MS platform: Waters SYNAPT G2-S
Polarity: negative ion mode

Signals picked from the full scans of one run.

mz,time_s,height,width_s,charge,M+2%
154.947,638,2.4e2,68,-,-
722.764,641,7.5e2,40,-,-
296.867,641,6.6e2,110,-,-
686.715,641,4.8e2,48,-,-
452.913,641,4.8e2,102,-,-
786.648,641,4.7e2,68,-,-
685.722,641,3.4e2,40,-,-
846.621,641,2.9e2,37,-,-
778.631,641,2.7e2,37,-,-
191.017,641,2.6e2,65,-,-
390.872,646,5.4e2,97,-,-
256.900,646,5.0e2,82,-,-
706.786,646,4.2e2,170,-,-
802.637,646,3.3e2,102,-,-
774.621,646,3.1e2,28,-,-
382.831,646,2.8e2,68,-,-
470.886,646,2.3e2,28,-,-
678.695,646,2.2e2,68,-,-
754.715,649,5.2e2,28,-,-
828.642,649,4.5e2,37,-,-
800.635,649,4.0e2,70,-,-
732.643,649,2.8e2,28,-,-
732.720,649,2.7e2,32,-,-
834.658,649,2.5e2,44,-,-
550.755,649,2.3e2,32,-,-
238.944,649,1.6e2,33,-,-
796.689,654,6.7e2,147,-,-
638.806,654,5.8e2,41,-,-
618.741,654,5.3e2,20,-,-
118.929,654,3.3e2,41,-,-
353.194,654,2.7e2,28,-,-
151.011,654,1.9e2,37,-,-
831.639,654,1.9e2,40,-,-
794.696,658,8.8e2,25,-,-
136.891,658,8.7e2,167,-,-
742.679,658,7.4e2,92,-,-
158.938,658,5.6e2,118,-,-
142.928,658,3.9e2,77,-,-
522.749,658,3.2e2,89,-,-
601.770,658,2.6e2,48,-,-
